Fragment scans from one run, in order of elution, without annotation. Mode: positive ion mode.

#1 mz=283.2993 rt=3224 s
25-100%: [88.0591; 142.1030]
5-25%: [54.9141]

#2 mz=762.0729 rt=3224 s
25-100%: [102.0861; 183.9971]
5-25%: [88.1000; 185.9451; 222.0580; 228.0960; 281.1230; 287.2270; 299.0040; 301.0800; 334.9320; 358.9270; 361.0260; 370.3680; 416.9500; 417.9631; 418.9540; 430.0770; 468.0980; 485.6740; 494.0230; 511.7170; 547.2231; 637.8380; 667.9620; 674.5250; 734.3101]
0-5%: [103.0390; 300.0650; 301.9541; 328.0220; 382.4380; 470.0991; 480.2840; 530.2140; 621.1350]

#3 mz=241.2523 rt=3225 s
25-100%: [55.0370; 56.9490; 69.0000; 83.0510; 85.0670; 94.9810; 102.0450; 105.0721; 185.1310; 223.0750]
5-25%: [59.0160; 66.9480; 81.0981; 92.9860; 96.0161; 107.1151; 109.0551; 110.9800; 114.0250; 121.0260; 123.0401; 125.1690; 134.9531; 137.0550; 139.0631; 143.0310; 145.1421; 154.0140; 162.9391; 165.8541; 167.0211; 171.1651; 181.1690; 198.9801; 205.0911; 213.0060]

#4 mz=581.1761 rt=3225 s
25-100%: [102.1371; 381.8560; 411.9481; 412.3541; 423.9550; 465.7120; 466.0660; 507.9041]
5-25%: [88.0670; 105.0440; 197.0551; 198.0291; 225.0590; 353.9751; 369.3320; 380.7440; 381.2110; 390.2910; 395.7240; 396.9880; 397.8161; 411.2031; 438.6540; 439.0171; 507.5780; 526.2000; 539.9340; 549.8890; 550.3390; 564.0000]
0-5%: [395.3980; 409.8430; 464.9050; 470.3960; 523.0230; 564.3420]

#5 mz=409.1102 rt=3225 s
25-100%: [228.9870; 271.0810]
5-25%: [82.9931; 88.0750; 101.0120; 110.9821; 123.1641; 133.0620; 136.9450; 141.9610; 225.9410; 230.7510; 278.3150; 289.2431; 327.3380; 352.7190; 353.1250; 355.0171; 367.0611; 380.9481; 391.2880]
0-5%: [70.9601; 108.9341; 156.9900; 165.9610; 182.0231; 219.0470; 268.9220; 284.9420; 292.7340; 307.1390; 316.8780; 338.4150; 356.9431; 373.6931; 375.1830]

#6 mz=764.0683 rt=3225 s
25-100%: [88.0811; 620.8300; 622.7430; 693.1370; 727.6370]
5-25%: [85.0271; 116.1210; 165.9410; 184.0811; 224.8300; 341.8740; 396.6840; 402.8170; 469.2281; 470.7240; 482.9701; 484.7040; 487.2480; 494.8820; 496.7040; 510.8860; 512.7080; 515.8391; 538.9270; 542.4740; 552.1430; 552.7860; 563.5000; 570.4760; 572.0030; 578.9550; 621.2670; 622.0430; 645.2540; 685.9790; 701.3410]

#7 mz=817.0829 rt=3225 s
25-100%: [184.0070; 383.7980; 384.1051; 494.8620; 509.7281; 525.0480; 536.7390; 552.1140; 756.9590]
5-25%: [185.2391; 230.9900; 299.1340; 320.2500; 354.8170; 355.4300; 395.8550; 399.3640; 410.1380; 424.8850; 440.8381; 456.0690; 465.1450; 468.3021; 514.9990; 522.9920; 525.7001; 550.7501; 551.6040; 552.8750; 564.8940; 583.5830; 595.1160; 622.9540; 735.4480; 798.8420; 799.1671]

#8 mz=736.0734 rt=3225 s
25-100%: [74.0630; 88.0590; 383.8740; 442.0361; 467.8330; 482.8191; 510.1281; 534.4800; 551.9530; 573.8540; 658.0311; 714.0530]
5-25%: [103.0111; 356.8320; 384.8680; 398.4231; 398.8340; 427.9900; 428.6711; 440.0020; 440.4420; 441.0481; 457.5510; 510.8800; 512.8400; 513.1660; 516.8851; 525.0110; 527.3770; 538.7400; 539.1411; 541.9240; 551.0100; 583.8671; 585.0170; 619.0960]

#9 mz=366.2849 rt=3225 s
25-100%: [56.9400; 59.0000; 88.0570; 101.0680]
5-25%: [69.0470; 71.0830; 83.1081; 88.9540; 103.0561; 109.0830; 110.9250; 120.9591; 123.0420; 141.9381; 149.9271; 153.1540; 154.9461; 156.9550; 159.0660; 192.0981; 203.9541; 279.1610; 324.1490; 331.3801; 348.2030; 349.2310]
0-5%: [74.0350; 85.9870; 86.9530; 109.8580; 145.1490; 175.1210; 219.2030; 305.9940; 312.8411; 336.2560]

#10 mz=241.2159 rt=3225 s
25-100%: [55.0090; 57.0160; 68.9900; 71.0450; 81.1010; 83.0941; 85.0340; 97.0640; 100.0650; 102.1300; 105.0951; 107.0110; 109.0730; 111.1080; 113.1091; 147.0280; 157.0190; 185.0361; 199.0171; 212.9091; 223.1360]
5-25%: [67.0261; 73.0690; 79.0140; 91.0840; 113.8410; 121.0531; 141.1170; 163.0621; 166.9980; 181.1331; 182.9831; 195.0180; 197.1330; 205.1840; 225.1001]

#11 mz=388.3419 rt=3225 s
25-100%: [101.0321; 110.9790; 129.0400; 146.9980]
5-25%: [56.9691; 72.9490; 74.0610; 75.0620; 88.9571; 102.0821; 149.0421; 223.2300; 224.0880; 226.0810; 227.0210; 228.0570; 241.1370; 285.0240; 300.9401; 302.0491; 354.9961; 360.7661]
0-5%: [82.8771; 92.0240; 93.0290; 150.0331; 167.1421; 168.2030; 185.1100; 222.1530; 225.0771; 229.1800; 240.7900; 251.3001; 299.1681; 299.9140]

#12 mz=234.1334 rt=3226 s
25-100%: [56.9801; 179.1010]
5-25%: [101.0511; 118.0540; 123.0571; 217.0331]
0-5%: [81.0541; 95.0530; 99.0790; 107.0420; 109.0580; 119.1041; 137.1380; 146.9831; 148.0471; 161.0111; 163.0540; 174.0440; 175.0721; 177.0920; 193.1730; 199.1920; 218.0350; 219.1270]

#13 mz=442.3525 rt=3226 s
25-100%: [58.9550; 99.0960; 100.0110; 356.9571]
5-25%: [55.0690; 81.0310; 83.0041; 100.9470; 110.9730; 117.0870; 123.0840; 128.1621; 137.0610; 169.0371; 175.1910; 198.9530; 214.9320; 290.8600; 336.2080; 348.0171; 353.2020; 355.7870; 372.1560; 372.6871; 379.1260; 382.0340; 382.3611; 389.1190; 400.9081; 424.2360]
0-5%: [74.0831; 257.0060; 295.9701; 373.1850; 389.4700; 408.2580]

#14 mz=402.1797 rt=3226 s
25-100%: [99.1021; 221.0540; 222.0730; 225.0621; 226.0800; 239.0711; 240.1030; 296.1990; 299.8890]
5-25%: [72.9170; 73.9370; 90.9600; 92.0001; 100.0270; 128.8970; 139.0961; 148.9770; 149.9340; 167.1281; 167.9740; 171.1041; 184.9630; 226.9570; 228.0040; 295.1390; 299.0540; 314.1120]
0-5%: [54.9050; 102.0321; 157.0990; 222.8451; 228.7800; 229.8501; 313.1050; 313.7641; 370.3210]

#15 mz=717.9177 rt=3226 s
25-100%: [356.7570; 400.7520; 401.8351; 428.8050; 470.7180; 495.7170; 498.9140; 512.8470; 521.8540; 523.8990; 565.7911; 580.9371; 607.9661]
5-25%: [184.0580; 357.1711; 385.0410; 386.8840; 400.3551; 427.8820; 429.1270; 442.9230; 443.7410; 469.6840; 471.2170; 479.7131; 484.6580; 485.8660; 496.0990; 511.9350; 525.5730; 538.6940; 544.9351; 552.9410; 566.8060; 594.0450; 658.8310]

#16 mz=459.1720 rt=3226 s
25-100%: [91.1230; 102.0270; 149.0510; 167.0520; 168.0710; 221.0161; 222.0930; 225.0250; 226.0180; 239.0240; 240.0880; 296.0930; 299.0320; 299.9650; 300.3161]
5-25%: [73.0001; 73.9480; 89.1021; 135.0310; 149.9290; 159.0630; 184.0201; 227.1430; 228.0350; 280.7770; 281.9470; 285.0010; 294.9871; 295.3380; 355.1551; 370.0120; 370.3820; 383.2980; 400.1660; 441.1360; 443.2940]

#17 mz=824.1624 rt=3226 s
25-100%: [88.0860; 102.1271; 510.7730; 553.0470; 584.9991]
5-25%: [183.9911; 203.8710; 210.0820; 225.0820; 395.8090; 401.1360; 422.2420; 423.0291; 427.1330; 441.7190; 457.4950; 468.7580; 469.1111; 484.1100; 511.2680; 524.8070; 525.7911; 536.9670; 541.0000; 551.9590; 554.5830; 555.5170; 558.0920; 588.2831; 605.7700; 634.6420; 642.6331; 659.9170; 667.8260; 718.1170; 796.2010]

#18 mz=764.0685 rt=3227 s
25-100%: [88.0850; 466.0171; 545.6301; 579.7120; 603.7940; 610.2090; 613.2980; 621.6260; 704.3220; 747.0490; 747.6000; 760.6110]
5-25%: [88.9990; 135.9021; 146.8600; 242.3020; 257.8891; 276.0490; 402.1990; 420.9400; 482.8480; 497.1490; 510.4720; 512.6540; 522.7540; 529.8320; 534.7020; 553.3310; 574.9770; 593.6020; 615.8140; 651.1050; 653.2670; 695.2430; 705.0980; 748.9200]

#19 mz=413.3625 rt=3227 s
25-100%: [102.1380]
5-25%: [56.9540; 71.0691; 87.0771; 101.0530; 110.9700; 125.0880; 129.0030; 343.0031; 355.8121; 357.9620; 385.6910]
0-5%: [58.8890; 74.0401; 83.0221; 85.1220; 89.0430; 102.9881; 115.0150; 148.9021; 152.8560; 192.2130; 230.9390; 259.0850; 262.0300; 267.2830; 269.2220; 280.0060; 291.0110; 294.8700; 296.0770; 313.7201; 368.8210; 371.0090; 391.4131; 396.2511]

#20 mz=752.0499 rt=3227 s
25-100%: [89.0550; 184.0290; 397.8191; 426.4760; 480.8300; 484.0700; 486.7190; 497.9130; 498.3800; 504.7061; 583.6130; 653.7190; 664.1980; 679.6380]
5-25%: [86.9340; 103.0170; 125.0150; 151.1420; 238.2610; 356.7140; 372.7410; 409.9140; 495.7140; 550.3180; 554.8690; 555.5030; 555.9430; 557.0420; 567.9760; 582.0030; 582.6620; 589.0311; 621.8010; 631.8840; 691.2440; 692.1600]

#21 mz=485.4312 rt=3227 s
25-100%: [58.9440; 102.0891; 357.7050]
5-25%: [83.9720; 166.0380; 202.1040; 212.8330; 247.0451; 302.1290; 357.0461; 373.8430; 384.8450; 385.2101; 386.0140; 400.8150; 404.2131; 415.9760; 425.4290; 429.2370; 467.7350]
0-5%: [69.0801; 106.0070; 210.9070; 261.1480; 276.3101; 284.0970; 285.2430; 334.1011; 339.0560; 358.1670; 399.7630; 400.4710; 402.2490; 413.4630; 466.8860; 468.1990]

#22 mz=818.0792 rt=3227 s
25-100%: [184.1310; 356.6941; 359.1221; 384.6550; 441.7270; 468.9990; 510.9650; 523.6660; 526.3460; 551.9000; 552.9700; 584.9081]
5-25%: [97.0391; 125.0540; 357.0490; 385.1641; 414.7330; 427.0431; 440.9190; 443.0121; 468.6600; 479.7451; 483.8260; 495.7310; 526.0200; 526.8721; 537.7850; 553.4670; 576.9561; 579.4830; 580.1250; 702.2770; 756.9470; 757.6040; 758.1381; 758.9651]

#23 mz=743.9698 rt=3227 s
25-100%: [412.7820; 427.7090; 454.7331; 469.8300; 496.9000; 511.9030; 538.9531; 620.8301]
5-25%: [356.6860; 384.7290; 399.8240; 426.9540; 441.7961; 455.1851; 470.8380; 483.7410; 484.7770; 510.8690; 525.8900; 538.0720; 578.8220; 620.0000; 701.8651]
0-5%: [139.9890; 414.8960; 428.8651; 443.5301; 468.7060; 469.3540; 484.1220; 495.7730; 498.8840; 511.3490; 514.9650; 555.0771; 561.8520]

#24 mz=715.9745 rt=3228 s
25-100%: [356.8390; 384.7390; 399.7200; 426.8640; 441.8370; 468.8290; 483.8850; 510.9460; 514.8071; 521.8860; 542.9670; 578.9140; 606.0300]
5-25%: [354.7100; 372.8150; 382.8030; 383.7940; 398.8610; 400.6570; 425.8800; 440.8031; 442.7470; 455.7671; 467.8670; 484.9060; 493.5430; 493.8560; 495.8970; 509.8781; 515.8110; 526.8260; 536.8650; 551.8260; 563.9020; 564.9070; 591.9490]

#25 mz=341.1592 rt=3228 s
25-100%: [72.9591; 90.9980; 99.0540]
5-25%: [54.9301; 325.0710]
0-5%: [57.0441; 70.9970; 81.0590; 269.0540]

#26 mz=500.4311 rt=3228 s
25-100%: [74.0500; 102.1341]
5-25%: [59.0060; 88.0591; 233.1021; 416.7910]
0-5%: [60.0131; 117.1501; 141.9370; 159.0140; 175.0270; 223.9890; 229.0890; 283.2480; 285.2490; 344.9810; 351.8451; 356.8040; 358.7931; 394.3441; 402.0040; 403.1340; 441.2401; 446.2720; 454.3370; 458.0440; 465.1811; 472.1511; 500.4340]

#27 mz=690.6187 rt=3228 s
25-100%: [184.0951; 369.3060; 548.9370]
5-25%: [135.1200; 147.1100; 163.0180; 188.9621; 201.1181; 229.9480; 369.9910; 454.9670; 465.1250; 471.1350; 522.4861; 571.2780; 580.9741; 582.6090; 585.0740; 596.4110]
0-5%: [80.8860; 84.0270; 157.1010; 203.1750; 209.9430; 225.8270; 307.9770; 333.9061; 357.2390; 380.2770; 381.3191; 522.1280; 539.7980; 553.9510; 594.0060; 602.0660; 613.7780]

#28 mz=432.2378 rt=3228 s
25-100%: [72.9791; 88.0521; 98.9530; 102.1121; 135.0600; 177.1081; 359.9071; 361.9500]
5-25%: [73.9300; 76.0401; 88.9000; 91.0940; 100.1170; 111.0520; 113.0760; 127.0830; 129.1021; 167.1820; 168.0030; 224.9581; 226.1091; 235.2181; 253.2320; 255.0931; 285.1420; 288.9270; 312.7390; 328.1430; 332.9450; 342.0510; 343.2500; 345.8410; 361.0210; 370.3430; 414.2150; 415.0870]

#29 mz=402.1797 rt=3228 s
25-100%: [71.0230; 85.0901; 149.0350; 222.0771; 227.0870; 227.9990; 240.8871; 242.1911; 281.9261; 298.1780; 363.1580]
5-25%: [57.0290; 91.0650; 98.9220; 100.1380; 101.0491; 102.0130; 123.0330; 127.1180; 129.0740; 143.1671; 166.8990; 167.8510; 223.9450; 224.2800; 224.8790; 226.0890; 229.0361; 238.9890; 240.0661; 283.9131; 297.0600; 298.8730; 299.9350; 301.9680; 370.2500]

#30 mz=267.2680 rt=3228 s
25-100%: [56.9011]
5-25%: [54.9600; 69.0590; 71.0090; 81.0590; 85.0811; 92.9730; 94.9721; 97.0881; 98.9590; 101.0200; 103.1330; 104.9440; 107.1180; 109.0720; 121.0771; 123.0260; 127.1601; 133.0330; 134.9910; 147.0521; 149.0360; 163.1240; 164.9400; 169.0681; 174.8781; 176.9600; 193.1270; 196.9130; 207.1821; 211.1841; 213.0991; 225.1750; 231.0501; 249.1950]
0-5%: [248.8330]

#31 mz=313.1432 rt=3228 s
25-100%: [54.8951; 81.0111; 91.0640; 92.0400; 139.0990; 148.9880; 203.0921; 224.9650; 226.2090]
5-25%: [55.9600; 56.8970; 69.0550; 71.0161; 79.0781; 82.0930; 93.0250; 95.0571; 97.1191; 99.0081; 100.0541; 111.0921; 121.1160; 149.9431; 151.0630; 159.1090; 185.1250; 187.1341; 227.1540]
0-5%: [83.0791; 83.9621; 88.0040; 105.0010; 107.0290; 173.0531; 226.8220; 229.0800]

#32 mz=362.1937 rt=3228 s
25-100%: [82.9980; 88.0390; 99.0930; 320.0600; 333.9940]
5-25%: [59.9561; 67.0190; 73.9980; 97.0610; 102.0901; 106.9650; 116.1240; 135.0680; 136.9830; 137.9210; 164.0210; 169.1410; 173.1600; 195.1111; 211.1031; 216.8181; 217.9830; 219.8410; 231.1280; 231.8120; 259.8590; 260.2151; 274.2490; 289.9160; 292.1040; 298.3280; 309.7101; 316.3811; 326.3180; 345.1050; 347.0410]

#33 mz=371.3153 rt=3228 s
25-100%: [72.9020; 91.1091; 93.0160; 129.1060; 284.9471; 286.8880; 304.9531; 357.1051]
5-25%: [70.9270; 74.0561; 81.0161; 92.0361; 101.0331; 110.9501; 130.0270; 147.1250; 148.0340; 149.0540; 151.0450; 166.9650; 169.0050; 175.0520; 268.1920; 270.9281; 282.8811; 285.8351; 298.9050; 301.0010; 302.9821; 303.9901; 317.3470; 354.9411; 355.3180; 356.1511]
0-5%: [66.9620; 168.0900]

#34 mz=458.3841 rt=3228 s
25-100%: [74.0730; 88.0700; 102.0630; 127.0860; 308.2301]
5-25%: [56.9561; 70.9070; 73.0840; 109.0531; 139.1290; 145.1290; 152.9600; 181.0531; 185.0100; 198.8850; 202.8531; 203.2370; 208.9161; 261.9450; 285.8281; 315.2140; 325.2760; 334.9690; 358.1410; 358.7440; 359.1190; 366.0570; 397.1810; 398.1960; 407.7610; 423.0750; 440.2790]
0-5%: [301.1570; 338.1551; 375.3120; 412.2381]

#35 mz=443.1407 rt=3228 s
25-100%: [185.0650; 203.0741]
5-25%: [57.0251; 71.0510; 121.0800; 139.1481]
0-5%: [149.0470; 167.0020; 221.1410; 222.1221; 238.9630; 240.0140; 315.2880; 373.8380]

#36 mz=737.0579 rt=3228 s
25-100%: [102.1341; 511.8610]
5-25%: [356.8260; 385.7411; 426.7341; 427.7450; 441.7180; 458.7540; 468.8151; 469.8720; 484.8090; 512.2440; 526.8340; 553.8210; 554.2391; 586.1381; 613.8221; 659.7750; 676.9320]
0-5%: [103.0781; 357.8530; 400.0000; 401.1260; 418.0321; 428.2271; 442.7720; 484.0310; 497.7340; 505.5570; 513.4370; 525.5610; 540.9241; 552.9871; 568.7581; 600.6280; 622.7891]

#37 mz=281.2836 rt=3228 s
25-100%: [56.9610; 72.9870; 90.9770; 95.0650; 97.0340; 221.0591; 264.8951; 267.0161]
5-25%: [54.9891; 66.9980; 70.9260; 78.9860; 80.9900; 83.0461; 84.9700; 107.0920; 119.1070; 122.9870; 135.1030; 136.9431; 148.9851; 149.9490; 151.0220; 153.1941; 162.8881; 209.1121; 210.9010; 225.1310; 237.1300; 239.1100; 263.0780; 268.8720]
0-5%: [87.1220; 121.0350; 194.9821; 228.8351]

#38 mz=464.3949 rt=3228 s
25-100%: [360.9400]
5-25%: [72.9610; 73.9881; 90.9780; 102.1250; 148.9940; 167.0650; 171.0531; 223.2090; 224.9950; 343.1241; 359.0110; 359.9041; 430.9650; 431.3380; 447.2271]
0-5%: [91.9431; 149.8440; 150.9570; 199.0060; 224.0060; 228.8370; 327.0120; 341.0100; 342.7020; 397.7780; 406.1450; 429.0300; 429.3781]

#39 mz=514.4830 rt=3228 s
25-100%: [88.0230; 89.0381; 118.9660; 355.2800]
5-25%: [56.9800; 121.0281; 126.9531; 133.8941; 134.9470; 237.1590; 257.1870; 257.9620; 271.0300; 285.1810; 292.0770; 327.2851; 357.7210; 358.7650; 373.8460; 385.3070; 385.7040; 387.1410; 400.9720; 410.8730; 412.1731; 414.7751; 418.6830; 421.0710; 422.1300; 425.4490; 435.0840; 443.5130; 446.0520; 456.2430; 470.9240; 494.3621]

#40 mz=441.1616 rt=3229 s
25-100%: [99.0331; 352.0310]
5-25%: [102.0601; 352.3641; 356.8971; 370.7340]
0-5%: [88.0790; 108.9861; 180.8730; 199.1241; 203.0271; 354.8000; 381.1271; 399.0781]

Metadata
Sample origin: Homo sapiens
Acquired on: Orbitrap Eclipse
Study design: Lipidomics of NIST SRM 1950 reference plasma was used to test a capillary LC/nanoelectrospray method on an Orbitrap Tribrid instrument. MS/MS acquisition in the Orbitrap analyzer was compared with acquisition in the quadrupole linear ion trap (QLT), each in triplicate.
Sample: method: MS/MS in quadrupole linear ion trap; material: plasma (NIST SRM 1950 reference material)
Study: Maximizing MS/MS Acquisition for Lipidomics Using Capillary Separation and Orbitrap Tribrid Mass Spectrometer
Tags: lipidomics, nanoLC, tribrid instrument
